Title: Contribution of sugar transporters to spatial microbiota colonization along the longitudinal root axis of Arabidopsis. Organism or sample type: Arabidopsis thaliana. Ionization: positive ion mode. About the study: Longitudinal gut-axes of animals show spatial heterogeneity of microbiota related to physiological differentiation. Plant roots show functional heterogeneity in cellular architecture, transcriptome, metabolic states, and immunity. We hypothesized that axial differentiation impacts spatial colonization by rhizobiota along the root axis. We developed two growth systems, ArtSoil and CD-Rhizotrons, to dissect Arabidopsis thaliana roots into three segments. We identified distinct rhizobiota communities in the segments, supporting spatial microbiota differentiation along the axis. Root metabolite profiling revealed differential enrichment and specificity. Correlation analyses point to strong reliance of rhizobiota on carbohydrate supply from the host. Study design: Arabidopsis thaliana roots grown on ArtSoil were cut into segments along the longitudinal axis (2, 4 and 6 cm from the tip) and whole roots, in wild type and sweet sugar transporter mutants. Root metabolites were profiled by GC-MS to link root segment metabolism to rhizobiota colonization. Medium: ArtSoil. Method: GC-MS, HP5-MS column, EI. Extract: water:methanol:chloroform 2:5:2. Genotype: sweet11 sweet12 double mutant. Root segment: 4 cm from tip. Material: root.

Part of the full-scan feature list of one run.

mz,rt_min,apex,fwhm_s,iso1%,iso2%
331.1,13.25,1.3e3,2,-,-
229.1,13.26,8.8e3,2,-,-
333.1,13.26,6.7e3,2,-,-
422.2,13.26,5.2e3,2,41,25
72.0,13.26,5.1e3,2,-,-
318.1,13.26,4.6e3,2,-,-
245.1,13.26,3.3e3,2,-,-
230.0,13.26,3.0e3,2,-,-
334.1,13.26,3.0e3,2,23,9
177.0,13.26,2.8e3,2,-,-
113.0,13.26,2.8e3,3,-,-
395.2,13.26,2.6e3,2,30,15
188.1,13.26,2.5e3,2,-,-
88.0,13.26,2.4e3,2,-,-
135.0,13.26,2.3e3,3,-,-
99.0,13.26,2.1e3,4,-,-
271.1,13.26,1.6e3,2,-,-
83.0,13.26,1.3e3,3,-,-
89.0,13.26,6.6e3,2,-,-
306.1,13.26,6.2e3,2,-,-
244.1,13.26,5.4e3,2,-,-
291.1,13.26,4.8e3,2,33,29
100.0,13.26,4.6e3,3,-,-
175.0,13.26,4.2e3,2,-,-
143.0,13.26,4.1e3,2,-,-
145.0,13.26,3.2e3,2,-,-
119.0,13.26,2.9e3,2,-,-
163.0,13.26,2.5e3,2,-,-
161.0,13.26,2.3e3,2,-,-
87.0,13.26,2.2e3,3,-,-
231.0,13.26,2.0e3,2,-,-
170.0,13.26,1.9e3,3,-,-
66.9,13.26,1.3e3,12,-,-
116.0,13.26,7.6e3,2,-,-
118.0,13.26,5.9e3,2,-,-
115.0,13.26,3.1e3,3,-,-
153.0,13.26,2.9e3,2,-,-
159.0,13.26,2.4e3,2,-,-
90.0,13.26,1.7e3,3,-,-
201.0,13.26,1.6e3,2,-,-
102.0,13.27,9.4e3,2,-,-
154.0,13.27,6.3e3,2,-,-
91.0,13.27,3.3e3,2,-,-
185.1,13.27,3.1e3,2,-,-
142.0,13.27,2.7e3,2,-,-
93.0,13.27,2.7e3,2,-,-
63.0,13.27,2.4e3,2,-,-
144.0,13.27,1.7e3,2,-,-
64.0,13.27,1.5e3,2,-,-
140.0,13.27,1.4e3,2,-,-
61.9,13.27,1.3e3,2,-,-
76.0,13.27,6.7e3,4,-,-
114.0,13.27,2.1e3,2,-,-
160.0,13.27,2.8e3,3,-,-
214.1,13.27,1.3e3,3,-,-
174.1,13.28,1.0e4,2,-,-
85.0,13.29,1.8e3,5,-,-
71.0,13.29,2.6e3,3,-,-
257.1,13.31,1.9e3,2,-,-
271.2,13.37,2.7e3,2,22,-
295.0,13.38,2.4e3,2,31,17
305.1,13.39,1.4e3,2,-,-
146.1,13.41,2.2e3,7,-,-
205.1,13.42,4.8e3,2,25,-
217.0,13.42,3.9e3,3,-,-
189.0,13.42,1.4e3,3,-,-
88.1,13.42,1.8e3,2,-,-
103.0,13.43,5.9e3,3,-,-
161.0,13.43,4.0e3,2,16,-
101.0,13.43,3.5e3,3,-,-
87.0,13.43,2.0e3,3,-,-
145.0,13.43,1.6e3,2,-,-
87.9,13.43,1.4e3,2,-,-
116.0,13.43,9.1e3,2,-,-
104.0,13.43,1.4e3,3,-,-
259.1,13.48,6.0e3,2,23,14
349.1,13.49,5.9e3,2,29,15
231.1,13.49,3.7e3,4,-,-
146.1,13.49,2.2e3,7,-,-
186.1,13.51,8.7e3,2,-,-
341.1,13.51,3.2e3,3,-,-
187.0,13.51,2.3e3,3,-,-
188.0,13.51,2.2e3,2,-,-
99.0,13.51,2.0e3,2,-,-
143.0,13.51,2.9e3,2,-,-
190.0,13.51,1.8e3,2,-,-
307.1,13.52,7.0e3,2,34,17
334.1,13.52,6.6e3,2,-,-
221.1,13.52,4.4e3,2,-,-
335.1,13.52,3.3e3,2,33,6
277.1,13.52,2.4e3,2,-,-
511.2,13.52,2.0e3,2,-,-
319.1,13.52,7.6e3,2,-,-
393.2,13.52,3.4e3,2,-,-
305.1,13.52,3.1e3,2,-,-
320.1,13.52,2.8e3,2,-,-
331.0,13.52,1.8e3,2,-,-
321.1,13.52,1.4e3,2,-,-
394.2,13.52,8.7e3,2,39,23
117.0,13.52,8.4e3,2,-,-
